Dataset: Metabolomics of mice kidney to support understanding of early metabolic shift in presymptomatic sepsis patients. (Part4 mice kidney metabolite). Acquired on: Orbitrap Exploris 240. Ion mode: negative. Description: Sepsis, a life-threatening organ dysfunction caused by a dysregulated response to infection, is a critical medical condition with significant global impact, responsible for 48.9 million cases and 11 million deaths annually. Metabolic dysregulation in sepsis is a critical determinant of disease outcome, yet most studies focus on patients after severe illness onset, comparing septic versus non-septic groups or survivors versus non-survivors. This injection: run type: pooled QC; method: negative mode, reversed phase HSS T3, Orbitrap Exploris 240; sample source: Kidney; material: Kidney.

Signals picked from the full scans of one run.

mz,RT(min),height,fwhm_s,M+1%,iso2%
393.033,1.35,1.7e5,3,-,-
361.011,1.35,1.7e5,3,-,-
325.950,1.35,1.4e5,3,-,-
600.998,1.35,1.4e5,2,-,-
424.970,1.35,1.4e5,3,-,-
173.009,1.35,1.3e5,4,-,-
203.087,1.35,1.1e5,4,-,-
142.944,1.35,1.0e5,4,-,-
201.071,1.35,9.3e4,5,-,-
560.141,1.35,7.6e4,3,-,-
203.074,1.35,7.4e4,3,-,-
253.009,1.35,6.3e4,5,-,-
387.986,1.35,6.3e4,5,-,-
423.963,1.36,2.7e5,4,-,-
175.942,1.36,2.1e5,5,-,-
446.155,1.36,2.0e5,3,-,-
186.934,1.36,2.0e5,3,-,-
503.176,1.36,1.9e5,3,-,-
283.939,1.36,1.7e5,5,-,-
282.921,1.36,1.7e5,3,-,-
492.112,1.36,1.7e5,3,-,-
267.945,1.36,1.7e5,3,-,-
581.039,1.36,1.3e5,3,-,-
284.918,1.36,1.1e5,3,-,-
349.858,1.36,7.2e4,5,-,-
85.947,1.36,6.3e4,5,-,-
311.884,1.37,4.4e5,5,-,-
274.918,1.37,3.0e5,4,-,-
459.940,1.37,2.6e5,3,49,32
345.864,1.37,2.2e5,4,11,76
283.078,1.37,2.0e5,4,-,-
152.002,1.37,1.6e5,3,-,-
377.049,1.37,1.5e5,3,-,-
274.152,1.37,8.8e4,5,-,-
301.163,1.37,8.0e4,3,-,-
313.881,1.37,7.0e4,5,-,-
462.945,1.37,6.6e4,3,-,-
300.040,1.38,3.7e5,3,-,-
152.986,1.38,3.6e5,3,-,-
310.895,1.38,1.6e5,5,-,-
202.084,1.38,9.7e4,3,-,-
272.054,1.38,7.6e4,3,-,-
271.105,1.38,7.0e4,3,-,-
254.986,1.38,6.9e4,5,-,-
288.131,1.38,6.7e4,2,-,-
97.004,1.38,5.9e4,2,-,-
152.120,1.39,3.4e5,3,-,-
102.934,1.39,6.8e4,49,-,-
146.082,1.40,4.1e5,3,-,-
145.062,1.40,2.5e5,4,-,-
105.019,1.40,2.4e5,4,-,-
273.121,1.40,1.5e5,3,-,-
261.073,1.41,3.9e5,3,-,-
263.002,1.41,3.7e5,3,7,-
184.986,1.41,3.2e5,3,-,-
246.110,1.41,1.7e5,3,-,-
166.975,1.41,1.3e5,3,-,-
112.988,1.41,1.2e5,4,-,-
186.983,1.41,1.0e5,3,-,-
130.999,1.41,8.8e4,3,-,-
313.953,1.41,8.1e4,3,-,-
244.992,1.41,5.9e4,3,-,-
126.881,1.43,7.3e4,4,-,-
215.905,1.43,6.5e4,3,-,-
259.023,1.43,6.5e4,4,-,-
195.811,1.44,4.0e5,3,-,-
215.869,1.44,3.6e5,4,-,-
125.873,1.44,3.6e5,4,-,-
237.934,1.44,3.5e5,3,-,-
225.897,1.44,3.3e5,4,-,-
233.078,1.44,3.2e5,4,9,-
135.902,1.44,2.8e5,4,-,-
164.836,1.44,2.8e5,5,-,-
217.866,1.44,2.7e5,4,-,-
199.805,1.44,2.3e5,3,-,-
127.870,1.44,2.2e5,4,-,-
207.837,1.44,2.2e5,3,-,-
205.840,1.44,2.1e5,3,-,-
255.822,1.44,1.8e5,3,-,-
257.819,1.44,1.8e5,3,-,-
227.895,1.44,1.4e5,4,-,-
219.846,1.44,1.4e5,3,-,-
247.963,1.44,1.3e5,5,-,-
170.833,1.44,1.1e5,3,-,-
221.843,1.44,1.1e5,3,-,-
183.848,1.44,9.1e4,5,-,-
161.850,1.44,8.9e4,3,-,-
219.863,1.44,8.3e4,3,-,-
339.838,1.44,8.0e4,5,18,-
187.861,1.44,7.4e4,3,-,-
168.836,1.44,6.8e4,3,-,-
209.834,1.44,6.7e4,3,-,-
172.830,1.44,6.3e4,3,-,-
185.845,1.44,6.1e4,5,-,-
170.871,1.44,6.0e4,5,-,-
287.052,1.45,1.1e5,3,-,-
137.899,1.45,1.0e5,4,-,-
197.902,1.45,9.5e4,4,-,-
111.020,1.45,7.6e4,4,-,-
302.147,1.46,3.3e5,3,11,-
119.035,1.46,1.1e5,3,14,-
185.057,1.46,1.1e5,3,-,-
219.099,1.47,4.6e5,3,-,-
160.062,1.47,4.2e5,3,-,-
380.167,1.47,3.9e5,2,-,-
283.078,1.47,2.8e5,3,12,-
116.929,1.47,2.5e5,6,-,-
374.042,1.47,2.3e5,2,-,-
417.917,1.47,2.2e5,3,-,-
203.067,1.47,1.9e5,3,-,-
266.088,1.47,1.9e5,3,10,-
214.989,1.47,1.6e5,2,-,-
388.058,1.47,1.6e5,3,-,-
406.112,1.47,1.5e5,3,-,-
179.056,1.47,1.2e5,3,-,-
308.971,1.47,1.0e5,4,-,-
267.994,1.47,1.0e5,3,-,-
352.997,1.47,9.0e4,3,-,-
300.990,1.47,8.4e4,3,-,-
384.072,1.47,7.1e4,3,-,-
370.047,1.48,3.5e5,3,-,-
220.083,1.48,3.4e5,3,8,-
324.094,1.48,3.0e5,3,-,-
259.986,1.48,2.6e5,3,-,-
103.004,1.48,1.9e5,3,-,-
329.044,1.48,1.2e5,3,-,-
416.052,1.48,1.1e5,3,-,-
249.958,1.48,1.1e5,3,-,-
274.105,1.48,9.8e4,3,-,-
101.024,1.48,9.7e4,5,-,-
260.089,1.48,8.7e4,3,-,-
241.926,1.48,7.2e4,4,-,-
237.062,1.49,1.2e5,3,-,-
317.020,1.49,9.1e4,3,-,-
195.051,1.51,3.2e5,3,-,-
187.019,1.51,2.0e5,3,-,-
131.035,1.51,1.4e5,3,-,-
263.038,1.51,1.1e5,5,-,-
219.009,1.51,8.2e4,3,-,-
113.024,1.51,6.1e4,3,-,-
247.962,1.52,3.7e5,3,-,-
178.880,1.52,2.8e5,3,-,-
296.917,1.52,2.8e5,3,-,-
183.848,1.52,2.0e5,3,-,-
110.958,1.52,1.8e5,3,-,-
277.904,1.52,1.5e5,3,-,-
185.845,1.52,1.4e5,3,-,-
159.869,1.52,1.3e5,3,-,-
180.879,1.52,1.2e5,3,-,-
208.856,1.52,1.2e5,3,-,-
183.879,1.52,8.7e4,3,-,-
271.915,1.52,8.6e4,3,-,-
283.939,1.52,7.3e4,4,-,-
205.840,1.53,3.4e5,3,-,-
207.837,1.53,3.2e5,3,-,-
197.808,1.53,3.1e5,4,-,-
195.811,1.53,2.4e5,5,-,-
219.845,1.53,1.6e5,3,-,-
199.805,1.53,1.4e5,5,-,-
255.822,1.53,1.2e5,6,-,-
228.846,1.53,1.2e5,4,-,-
309.887,1.53,1.1e5,5,-,-
344.947,1.53,1.1e5,8,-,-
260.940,1.53,1.1e5,3,-,-
311.884,1.53,1.0e5,5,-,-
218.817,1.53,8.7e4,4,-,-
346.944,1.53,7.3e4,6,-,-
187.874,1.53,7.1e4,4,-,-
217.866,1.54,4.6e5,3,-,-
127.870,1.54,4.3e5,3,-,-
227.894,1.54,2.8e5,3,-,-
116.929,1.54,2.4e5,8,-,-
197.902,1.54,2.4e5,2,-,-
100.934,1.54,2.2e5,3,-,-
137.899,1.54,2.0e5,3,-,-
271.105,1.54,2.0e5,3,-,-
129.936,1.54,1.9e5,3,-,-
163.847,1.54,1.4e5,4,-,-
161.850,1.54,1.3e5,5,-,-
238.875,1.54,1.2e5,4,-,-
209.834,1.54,1.2e5,4,-,-
229.874,1.54,9.8e4,3,-,-
101.941,1.54,9.7e4,5,-,-
302.055,1.54,9.4e4,3,-,-
221.842,1.54,8.7e4,6,-,-
123.902,1.54,8.0e4,3,-,-
347.911,1.54,7.4e4,3,-,-
199.899,1.54,7.4e4,4,-,-
248.904,1.54,7.1e4,3,-,-
173.926,1.54,7.1e4,3,-,-
144.923,1.54,7.0e4,3,-,-
153.913,1.54,6.3e4,4,-,-
198.936,1.55,4.1e5,56,-,-
216.099,1.55,3.2e5,3,-,-
159.078,1.55,2.0e5,3,-,-
153.982,1.55,1.7e5,2,-,-
203.068,1.55,1.6e5,3,-,-
272.027,1.55,1.6e5,3,-,-
233.078,1.55,1.4e5,3,-,-
170.941,1.55,1.4e5,57,-,-
185.057,1.55,1.3e5,3,-,-
222.098,1.55,1.2e5,3,-,-
287.136,1.55,1.2e5,3,-,-
258.075,1.55,1.2e5,3,-,-
233.042,1.55,1.2e5,3,-,-
336.091,1.55,1.2e5,3,-,-
185.947,1.55,1.2e5,3,-,-
347.071,1.55,1.1e5,3,-,-
269.055,1.55,9.6e4,3,-,-
337.039,1.55,9.5e4,3,-,-
229.987,1.55,8.2e4,3,-,-
274.985,1.55,6.9e4,3,-,-
274.105,1.56,4.2e5,4,-,-
191.020,1.56,3.7e5,3,-,-
129.019,1.56,2.5e5,3,-,-
111.009,1.56,2.0e5,3,-,-
162.982,1.56,1.9e5,21,-,-
142.999,1.56,1.8e5,4,-,-
248.097,1.56,1.1e5,2,-,-
191.050,1.56,1.1e5,2,-,-
261.025,1.56,9.6e4,2,-,-
229.048,1.56,8.9e4,3,-,-
377.049,1.56,8.6e4,2,-,-
85.030,1.56,8.6e4,3,-,-
154.947,1.56,6.7e4,55,-,-
128.035,1.56,6.7e4,3,-,-
345.214,1.56,6.6e4,2,-,-
253.050,1.56,6.0e4,3,-,-
347.121,1.56,5.9e4,2,-,-
287.002,1.57,2.7e5,3,-,-
254.015,1.57,2.1e5,3,9,-
208.986,1.57,1.4e5,3,-,-
355.009,1.57,1.1e5,3,-,-
103.004,1.57,9.2e4,3,-,-
279.908,1.57,7.1e4,3,-,-
289.937,1.57,6.9e4,3,-,-
325.914,1.57,6.7e4,2,-,-
315.885,1.59,2.4e5,2,-,-
317.882,1.59,1.5e5,3,-,-
290.088,1.59,1.5e5,3,-,-
253.131,1.59,1.3e5,3,-,-
257.879,1.60,2.4e5,5,-,-
215.937,1.60,1.8e5,3,-,-
221.902,1.61,3.1e5,4,-,-
259.876,1.61,1.5e5,4,-,-
71.014,1.61,1.5e5,5,-,-
227.937,1.61,1.3e5,3,-,-
223.901,1.61,1.1e5,15,-,-
177.913,1.61,1.1e5,5,-,-
232.939,1.61,9.8e4,3,-,-
159.011,1.61,9.1e4,3,-,-
320.955,1.61,7.3e4,2,-,-
319.947,1.61,6.6e4,3,-,-
390.870,1.61,6.2e4,5,-,-
119.035,1.62,1.3e5,3,-,-
222.910,1.62,1.1e5,3,-,-
228.081,1.62,8.4e4,3,-,-
275.089,1.63,4.3e5,3,9,-
207.051,1.63,2.7e5,3,10,-
339.838,1.63,9.6e4,8,14,39
245.125,1.63,7.5e4,3,-,-
187.861,1.64,6.2e4,5,-,-
331.916,1.64,5.9e4,4,-,-
287.008,1.67,2.0e5,4,9,-
257.819,1.67,1.5e5,12,-,-
255.822,1.67,1.4e5,12,-,-
257.914,1.67,7.0e4,12,-,-
287.926,1.68,1.1e5,4,-,-
317.937,1.68,7.0e4,4,-,-
196.028,1.69,6.5e4,3,-,-
195.811,1.70,1.7e5,11,-,-
221.842,1.70,1.5e5,11,-,-
301.152,1.70,9.9e4,4,-,-
116.929,1.72,2.2e5,4,-,-
199.899,1.72,1.0e5,11,-,-
100.934,1.73,3.5e5,5,-,-
129.936,1.73,2.3e5,5,-,-
161.850,1.73,2.3e5,9,-,-
197.808,1.73,2.2e5,11,-,-
209.834,1.73,1.9e5,9,-,-
270.911,1.73,1.3e5,3,-,-
146.046,1.73,9.5e4,5,-,-
293.885,1.73,8.8e4,9,-,-
153.913,1.73,8.5e4,11,-,-
272.908,1.73,8.5e4,3,-,-
228.846,1.73,8.1e4,9,-,-
123.878,1.73,7.9e4,9,-,-
148.879,1.73,7.3e4,10,-,-
165.844,1.73,7.2e4,9,-,-
265.890,1.73,6.4e4,9,-,-
197.902,1.74,3.4e5,10,-,-
163.847,1.74,2.4e5,10,-,-
219.863,1.74,1.5e5,9,-,-
187.874,1.74,1.4e5,9,-,-
123.902,1.74,1.1e5,14,-,-
129.867,1.74,1.1e5,9,-,-
199.805,1.74,1.1e5,10,-,-
173.926,1.74,1.1e5,5,-,-
144.923,1.74,1.0e5,7,-,-
238.875,1.74,9.1e4,10,-,-
119.908,1.74,8.9e4,5,-,-
189.870,1.74,8.7e4,10,-,-
213.873,1.74,7.6e4,9,-,-
85.947,1.74,7.4e4,5,-,-
269.879,1.74,7.4e4,6,-,-
283.856,1.74,7.2e4,7,-,-
227.937,1.74,7.0e4,4,-,-
303.913,1.74,6.2e4,9,-,-
143.884,1.74,6.1e4,9,-,-
219.845,1.75,2.3e5,11,-,-
145.014,1.75,9.9e4,6,-,-
101.024,1.75,7.0e4,9,-,-
289.936,1.75,5.9e4,7,-,-
279.908,1.75,5.9e4,7,-,-
201.136,1.77,2.8e5,3,9,-
229.874,1.77,1.6e5,12,-,-
157.872,1.77,1.2e5,4,-,-
134.988,1.77,7.6e4,13,-,-
132.868,1.78,4.3e5,4,-,-
134.865,1.78,3.8e5,4,-,-
155.874,1.78,2.2e5,4,-,-
136.863,1.78,1.4e5,4,-,-
170.871,1.78,1.2e5,20,-,-
180.900,1.78,1.1e5,12,-,-
136.910,1.78,1.0e5,20,-,-
239.903,1.78,9.9e4,11,-,-
307.856,1.78,8.5e4,11,-,-
511.793,1.78,7.7e4,10,-,-
256.955,1.78,6.9e4,13,-,-
230.115,1.79,2.5e5,4,9,-
180.973,1.79,7.9e4,13,-,-
465.787,1.79,6.7e4,11,33,-
358.209,1.80,3.1e5,3,16,-
163.941,1.80,1.3e5,12,-,-
101.941,1.80,1.1e5,26,-,-
179.936,1.80,1.0e5,12,-,-
261.109,1.80,6.9e4,4,-,-
175.025,1.81,6.7e4,3,-,-
227.115,1.82,2.8e5,3,10,-
223.109,1.82,7.6e4,3,-,-
342.087,1.82,6.5e4,3,-,-
270.010,1.84,4.1e5,3,8,-
419.933,1.84,3.4e5,5,23,6
251.973,1.84,3.2e5,3,-,-
330.072,1.84,2.3e5,3,15,-
349.119,1.84,1.9e5,3,-,-
241.944,1.84,1.5e5,3,-,-
517.134,1.84,1.4e5,3,-,-
373.927,1.84,1.4e5,3,18,-
286.062,1.84,1.3e5,3,-,-
303.005,1.84,1.1e5,3,-,-
324.036,1.84,1.1e5,3,-,-
491.006,1.84,1.1e5,3,-,-
253.970,1.84,1.0e5,3,-,-
243.942,1.84,1.0e5,3,-,-
278.049,1.84,9.8e4,3,-,-
103.920,1.84,9.8e4,4,-,-
242.015,1.84,9.2e4,3,-,-
653.939,1.84,8.6e4,3,38,-
251.115,1.84,8.6e4,3,-,-
208.972,1.84,8.4e4,3,-,-
205.968,1.84,8.3e4,3,-,-
335.076,1.84,8.0e4,3,-,-
299.136,1.84,7.6e4,3,-,-
198.994,1.84,7.1e4,3,-,-
258.999,1.84,6.9e4,4,-,-
89.941,1.84,6.1e4,3,-,-
215.996,1.84,6.1e4,3,-,-
341.083,1.84,6.0e4,2,-,-
349.058,1.84,5.8e4,3,-,-
400.055,1.85,3.4e5,3,17,-
446.061,1.85,2.9e5,3,17,-
307.000,1.85,7.7e4,4,-,-
345.045,1.85,6.6e4,3,-,-
349.868,1.85,6.4e4,9,-,-
87.925,1.85,6.0e4,5,-,-
250.965,1.86,2.2e5,4,-,-
328.982,1.86,1.7e5,5,-,-
240.937,1.86,1.6e5,5,-,-
276.139,1.86,1.6e5,3,-,-
126.881,1.86,1.2e5,15,-,-
242.934,1.86,9.5e4,5,-,-
143.935,1.86,9.2e4,18,-,-
582.866,1.86,8.5e4,5,28,-
318.953,1.86,8.4e4,5,-,-
374.987,1.86,6.8e4,5,-,-
252.962,1.86,6.5e4,5,-,-
236.929,1.89,7.5e4,14,-,-
323.029,1.89,6.1e4,3,-,-
348.859,1.90,1.8e5,28,-,-
304.869,1.90,1.8e5,27,18,-
511.793,1.90,7.4e4,13,-,-
465.787,1.90,6.3e4,13,-,-
337.997,1.92,2.4e5,3,9,34
208.028,1.92,2.3e5,3,-,-
348.026,1.92,2.0e5,3,-,-
173.093,1.92,1.3e5,3,-,-
239.903,1.92,1.1e5,14,-,-
305.029,1.92,7.0e4,3,-,-
274.859,1.92,6.9e4,28,-,-
